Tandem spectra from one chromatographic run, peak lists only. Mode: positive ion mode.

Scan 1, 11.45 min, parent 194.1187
83.059 11
135.036 18
148.089 9
153.957 9
194.120 100

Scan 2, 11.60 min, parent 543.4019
81.068 6
95.084 3
177.136 4
247.138 4
291.187 6
300.290 5
317.209 5
318.212 6
325.210 4
367.253 3
385.317 3
433.343 5
495.314 6
523.433 4
525.402 4
540.380 17
540.470 5
540.542 16
541.386 72
541.465 8
541.529 6
543.399 100

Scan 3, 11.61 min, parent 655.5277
93.070 2
132.102 2
135.112 3
247.164 3
251.199 3
263.241 3
279.240 3
310.297 2
347.263 3
350.192 2
357.272 3
515.492 3
525.466 3
543.475 6
544.486 2
561.484 3
636.528 2
652.644 3
653.413 3
653.454 6
653.510 6
655.526 100

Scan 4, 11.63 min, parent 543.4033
109.098 4
123.114 3
177.087 3
191.107 6
275.172 3
282.277 4
290.188 3
300.290 6
301.294 3
317.209 3
319.224 3
369.278 5
431.333 4
525.393 6
525.477 3
540.368 9
540.416 4
540.532 8
541.389 56
541.457 9
541.545 5
543.401 100

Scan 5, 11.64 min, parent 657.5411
133.105 3
203.181 2
299.254 2
305.258 2
307.267 3
346.255 2
383.134 3
495.260 4
543.470 2
544.502 2
602.502 2
614.488 2
640.474 2
654.437 2
654.514 4
655.529 100
657.541 75

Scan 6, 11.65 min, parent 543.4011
190.130 4
197.085 5
247.129 6
291.196 3
292.297 3
307.686 3
317.202 4
318.213 5
433.322 3
499.413 3
499.839 3
504.410 3
515.836 3
524.457 4
525.394 4
540.375 6
540.405 6
540.537 16
541.390 38
541.454 7
541.542 4
543.404 100

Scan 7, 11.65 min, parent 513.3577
85.027 6
107.071 3
111.079 3
124.043 3
139.068 3
142.941 5
180.080 4
185.097 3
191.108 3
233.110 3
262.156 3
276.215 3
290.178 5
300.300 6
351.379 3
366.265 3
472.400 5
480.296 3
510.416 3
510.489 6
511.383 6
513.357 100

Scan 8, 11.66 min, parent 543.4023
119.083 4
167.108 6
177.084 3
191.102 4
248.136 3
253.267 3
264.275 8
265.264 4
283.176 3
292.198 4
292.260 3
300.290 6
301.216 3
433.320 4
525.540 4
529.422 8
533.375 3
540.378 12
541.393 41
541.458 7
541.539 5
543.405 100

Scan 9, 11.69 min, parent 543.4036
165.066 3
191.107 7
229.130 4
243.213 3
264.271 5
290.192 4
300.296 6
364.259 4
402.397 4
433.335 6
445.398 4
515.062 4
527.409 4
528.424 4
529.430 5
540.362 4
540.484 4
540.531 7
541.391 66
541.466 7
541.533 5
543.401 100

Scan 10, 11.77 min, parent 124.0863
80.044 2
115.949 1
124.087 100

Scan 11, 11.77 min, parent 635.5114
119.084 23
165.128 22
176.151 19
185.136 21
263.235 18
277.215 31
279.234 32
309.276 23
330.249 26
463.372 23
495.440 22
496.440 24
543.490 23
614.493 19
616.394 20
617.547 50
632.391 19
632.473 32
632.535 21
633.470 50
633.543 52
635.504 100

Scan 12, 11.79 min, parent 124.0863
83.059 1
84.042 3
115.962 2
124.087 100

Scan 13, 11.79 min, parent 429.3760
95.082 3
114.912 3
135.080 3
159.114 3
163.119 3
175.149 3
179.182 6
202.131 4
203.171 3
207.143 3
208.174 3
215.183 3
219.020 3
253.194 5
258.194 4
268.063 3
271.204 5
331.308 3
411.361 9
427.304 7
427.354 4
429.376 100

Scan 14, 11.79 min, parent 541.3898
84.089 2
187.124 3
191.105 11
235.128 2
266.239 3
282.275 4
287.286 3
290.191 7
302.213 3
329.301 2
333.286 3
364.907 2
404.193 2
486.581 3
487.418 2
505.432 2
522.033 2
538.448 2
538.475 3
538.540 2
539.401 10
541.386 100

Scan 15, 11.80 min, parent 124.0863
115.955 2
115.964 2
124.086 100

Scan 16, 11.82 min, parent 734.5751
184.074 31
252.270 4
254.288 3
264.270 15
265.257 6
270.276 2
272.258 6
282.281 40
283.285 6
300.291 15
318.302 2
536.503 12
537.511 3
554.458 3
554.517 48
555.517 21
556.525 4
572.524 100
573.527 39
574.527 5
732.559 4
734.574 12

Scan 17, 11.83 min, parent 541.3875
101.062 2
125.128 2
141.127 2
186.139 2
189.126 6
190.128 4
191.026 2
191.098 4
192.113 6
197.034 2
203.148 3
219.113 2
229.169 2
258.236 2
265.176 2
290.187 3
300.291 2
300.326 2
527.401 2
539.374 7
539.448 2
541.388 100

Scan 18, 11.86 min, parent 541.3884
83.059 4
147.094 3
177.093 5
191.101 18
192.107 3
202.168 4
217.195 5
219.171 3
219.998 3
234.116 3
247.138 6
272.094 3
290.186 15
291.188 4
391.392 3
395.764 3
487.303 4
503.402 5
538.499 5
539.369 15
539.439 8
541.389 100

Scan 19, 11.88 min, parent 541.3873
83.085 4
97.104 4
121.103 5
132.109 4
149.098 4
156.897 4
173.121 4
178.092 4
189.135 4
191.106 18
203.140 4
205.149 5
280.231 5
282.240 4
290.192 4
317.255 4
485.672 4
505.454 4
523.424 6
538.926 6
539.374 17
541.390 100

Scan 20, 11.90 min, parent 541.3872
135.115 6
151.152 2
177.125 4
190.136 3
191.106 11
192.114 5
193.045 2
199.200 2
217.083 3
290.192 6
291.189 5
292.201 3
319.217 3
348.345 2
400.363 3
405.347 3
459.371 3
521.428 4
538.485 4
539.387 6
539.449 9
541.386 100

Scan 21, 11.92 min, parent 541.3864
106.061 3
127.073 3
133.097 3
138.064 2
177.094 2
178.103 2
180.084 2
185.129 2
191.108 8
259.164 2
260.170 2
286.230 3
290.187 7
291.188 7
330.223 3
349.227 2
360.370 3
522.501 2
538.551 2
539.371 4
539.434 4
541.387 100

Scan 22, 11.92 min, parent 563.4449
81.070 8
95.084 6
101.070 100
102.073 6
145.100 6
264.272 69
265.273 13
282.281 15
292.301 15
307.265 12
335.298 6
463.375 6
526.460 8
530.535 10
543.484 9
548.541 45
549.542 12
560.400 11
560.476 10
561.364 6
561.413 36
561.488 41

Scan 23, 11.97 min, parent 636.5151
83.084 11
121.099 16
261.226 20
279.235 16
328.240 21
330.255 13
347.300 10
455.377 14
495.442 58
496.446 16
518.428 14
571.510 15
617.556 22
618.502 12
618.564 15
619.497 11
633.430 12
633.474 26
633.505 30
633.559 16
634.491 32
636.515 100

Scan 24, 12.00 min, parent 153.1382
124.087 7
138.979 15
153.141 100

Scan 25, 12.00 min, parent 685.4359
87.042 1
117.090 1
184.074 6
203.127 1
295.218 1
303.230 1
346.237 1
383.141 1
497.255 1
552.316 1
573.521 1
606.462 1
608.396 1
609.396 1
647.557 1
665.389 1
665.470 2
681.554 2
682.540 4
683.411 1
683.518 6
685.435 100

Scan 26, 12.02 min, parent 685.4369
87.042 1
132.104 1
158.124 1
166.130 1
184.073 5
189.132 1
201.152 1
233.175 1
279.230 1
323.265 1
333.280 1
440.206 1
496.262 1
497.273 1
573.532 1
665.469 3
681.543 3
682.415 1
682.552 4
683.501 6
683.541 8
685.437 100

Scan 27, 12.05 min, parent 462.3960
85.105 7
95.084 5
97.100 6
123.081 5
123.118 7
146.107 6
151.147 7
154.125 6
159.113 5
161.135 5
173.126 5
177.167 7
219.084 5
239.212 5
243.213 13
307.233 9
307.266 100
308.268 24
370.727 5
414.076 5
444.392 8
462.398 21

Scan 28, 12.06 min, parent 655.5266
109.103 1
195.131 1
215.181 1
263.238 1
289.175 1
305.252 1
308.266 1
309.278 5
335.295 1
346.246 3
347.265 1
545.484 2
571.515 1
614.326 1
617.555 6
618.554 3
641.478 1
652.388 1
652.502 2
652.541 2
653.475 6
655.529 100

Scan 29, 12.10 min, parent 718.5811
184.075 100
185.076 6
264.271 27
265.273 7
282.280 22
283.291 5
300.290 13
318.301 7
383.139 6
439.202 6
495.255 8
495.268 9
520.503 8
538.524 33
539.529 7
551.327 6
556.527 54
557.537 24
663.460 10
715.435 6
715.556 10
716.520 7

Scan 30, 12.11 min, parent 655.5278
159.119 1
194.128 1
247.167 1
279.236 1
303.224 1
307.263 1
308.267 1
309.294 1
310.287 1
346.245 1
353.250 1
571.500 1
617.556 3
618.561 2
619.556 2
635.522 1
635.552 1
637.524 1
652.495 2
653.475 6
653.511 7
655.529 100

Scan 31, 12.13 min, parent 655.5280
123.080 1
179.998 1
233.151 1
279.236 3
307.265 1
309.275 2
429.383 1
475.475 1
515.483 1
571.519 3
589.514 2
617.554 5
618.557 4
619.558 1
619.595 1
634.520 1
635.507 1
641.851 1
652.452 2
652.534 2
653.512 6
655.527 100

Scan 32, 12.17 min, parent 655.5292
106.062 2
137.136 2
155.107 2
175.148 2
213.166 3
236.135 2
307.246 2
345.249 2
346.246 2
348.273 2
399.371 2
417.372 2
470.375 2
525.458 2
544.495 2
545.487 2
617.547 4
618.552 3
652.512 3
653.384 2
653.512 9
655.527 100

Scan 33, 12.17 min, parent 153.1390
152.084 7
152.119 15
153.062 9
153.081 12
153.105 17
153.140 100

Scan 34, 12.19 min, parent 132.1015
86.095 87
87.100 4
94.984 2
121.022 2
132.101 100

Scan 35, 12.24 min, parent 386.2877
106.064 100
107.066 12
182.034 2
243.287 2
310.812 3
384.279 5
386.288 19

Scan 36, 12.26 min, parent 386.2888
79.051 3
106.064 100
107.066 13
205.194 2
227.148 3
384.159 2
386.289 19

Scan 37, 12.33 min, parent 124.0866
84.052 1
124.086 100

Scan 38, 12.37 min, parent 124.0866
123.051 1
123.092 11
123.966 2
124.038 19
124.088 100

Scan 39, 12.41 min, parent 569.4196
97.101 3
152.084 4
165.049 3
177.088 4
178.097 3
191.106 12
201.146 3
219.138 4
234.158 3
247.144 4
251.202 3
262.155 7
263.157 3
264.267 8
275.279 3
290.190 5
300.293 7
548.541 4
566.552 5
567.409 5
567.480 4
569.419 100

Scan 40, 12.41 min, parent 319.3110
87.078 2
95.083 1
97.049 3
121.076 1
122.086 3
123.090 11
124.961 1
136.104 4
137.106 1
144.860 3
149.136 3
150.931 2
238.111 2
259.156 2
265.209 2
271.124 2
299.792 2
302.293 2
305.294 2
317.221 4
317.283 2
319.313 100

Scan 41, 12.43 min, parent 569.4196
191.106 8
191.180 3
219.133 3
234.156 2
238.172 2
239.242 3
262.152 3
263.255 2
264.271 4
282.283 7
300.292 2
312.257 2
318.217 2
548.524 2
549.459 3
549.532 2
566.361 2
566.480 2
566.560 6
567.405 4
567.486 6
569.423 100

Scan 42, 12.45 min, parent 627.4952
113.071 3
115.085 8
121.098 2
247.167 3
301.218 3
317.205 2
318.217 3
319.230 2
346.248 4
348.260 4
365.317 4
366.303 3
383.328 9
401.338 3
607.463 5
608.471 3
609.485 3
613.513 2
624.471 14
625.480 100
625.554 30
627.495 54

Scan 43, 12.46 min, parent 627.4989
115.086 6
116.093 2
318.217 2
346.244 4
347.257 2
365.321 3
366.309 2
383.322 2
607.476 3
609.487 3
610.489 3
624.465 16
625.479 100
625.553 29
627.494 67

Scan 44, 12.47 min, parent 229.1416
116.064 8
119.084 10
119.971 8
131.061 7
150.067 8
160.130 10
163.002 11
171.064 9
182.126 5
184.080 11
229.141 100

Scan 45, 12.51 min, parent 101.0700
100.080 17
101.070 100

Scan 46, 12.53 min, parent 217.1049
119.082 9
135.926 5
136.040 10
176.073 8
176.096 7
217.105 100

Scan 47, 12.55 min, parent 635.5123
95.084 27
109.099 21
121.064 20
121.100 24
137.135 20
147.116 31
259.244 22
265.255 30
309.275 23
330.253 29
419.393 23
497.490 20
525.463 93
526.472 39
543.478 100
587.514 25
617.513 38
617.543 35
632.523 72
633.499 49
633.546 74
633.608 22

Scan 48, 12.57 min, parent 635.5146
95.084 6
109.105 6
121.102 6
123.117 6
279.236 5
328.240 14
329.240 9
330.255 9
419.389 6
525.469 26
526.472 13
527.477 7
543.440 5
543.477 9
587.502 7
617.550 10
632.505 11
632.548 6
633.418 8
633.468 11
633.541 13
635.508 100

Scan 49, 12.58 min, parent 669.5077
90.097 3
106.063 4
119.088 3
135.116 3
153.124 4
167.145 3
208.973 4
264.273 3
307.267 7
333.281 3
575.533 4
621.538 3
635.533 4
648.621 3
651.597 4
666.477 5
666.530 5
666.604 5
667.387 3
667.493 22
667.570 4
669.510 100

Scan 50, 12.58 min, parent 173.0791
88.047 10
130.066 15
133.932 8
162.048 12
173.080 100

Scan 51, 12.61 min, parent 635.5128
97.100 26
109.103 20
119.089 19
191.143 20
307.265 22
328.238 20
330.252 25
419.385 25
519.457 20
525.468 84
526.468 40
527.474 23
543.476 100
585.496 21
615.548 20
616.548 21
617.535 38
618.516 23
632.499 41
633.404 22
633.469 24
633.529 81

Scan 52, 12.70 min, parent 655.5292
132.099 2
147.117 2
245.233 1
247.171 1
261.223 2
309.281 3
318.212 2
335.308 1
346.252 2
433.364 1
569.783 1
571.509 1
572.491 1
617.552 1
618.561 1
619.580 1
635.510 1
639.530 1
645.604 1
652.505 6
653.512 23
655.530 100

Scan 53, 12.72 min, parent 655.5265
109.098 1
135.112 1
242.193 2
277.218 1
281.250 1
295.261 1
309.266 1
344.239 1
346.244 3
389.371 1
493.462 1
571.526 1
617.490 1
617.550 5
618.552 3
619.562 2
635.503 2
637.524 1
651.510 1
652.498 5
653.514 16
655.527 100

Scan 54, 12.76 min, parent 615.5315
95.085 3
123.122 3
152.156 3
173.130 2
189.165 4
223.132 5
282.287 2
300.294 3
307.263 4
443.390 2
473.405 10
571.500 2
573.528 2
585.490 2
594.581 4
599.475 3
612.499 6
612.596 6
613.459 11
613.517 41
613.593 6
615.534 100

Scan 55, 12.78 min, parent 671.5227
101.070 3
263.164 5
303.191 3
310.114 2
321.223 2
345.243 2
347.257 7
362.241 2
364.263 5
391.300 2
480.668 3
515.398 2
627.490 3
652.511 4
667.487 5
668.502 8
668.564 3
668.626 4
669.371 2
669.443 5
669.506 69
671.521 100

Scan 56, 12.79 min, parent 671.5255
165.092 3
233.155 3
253.140 2
263.160 4
277.219 3
282.278 4
287.251 2
313.267 4
319.223 3
347.257 5
348.258 2
363.246 2
364.259 3
413.304 2
626.520 2
650.639 3
668.503 6
668.556 5
669.372 3
669.419 4
669.509 45
671.521 100

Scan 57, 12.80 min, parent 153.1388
111.062 6
112.048 6
124.962 7
153.137 100

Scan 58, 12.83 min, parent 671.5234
193.116 2
207.137 5
217.122 1
235.133 1
263.161 8
264.165 3
264.269 1
276.167 2
282.282 2
305.164 2
305.875 2
347.257 4
364.263 6
370.315 2
614.516 2
634.463 1
635.498 2
650.634 2
668.501 12
669.410 4
669.509 53
671.524 100

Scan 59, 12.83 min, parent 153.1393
85.071 6
153.139 100

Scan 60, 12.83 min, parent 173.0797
130.061 43
133.042 10
151.942 8
173.081 100

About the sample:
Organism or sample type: Mus musculus
Mass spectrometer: maXis
This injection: genotype: Iga knockout; extract: ethanol-water (9:1); material: feces; strain: C57Bl/6; health: obese no IgA; antibiotics: none; time: 11 months; method: reverse phase C18, ESI positive, maXis Impact HD; treatment: high-fat diet
Title: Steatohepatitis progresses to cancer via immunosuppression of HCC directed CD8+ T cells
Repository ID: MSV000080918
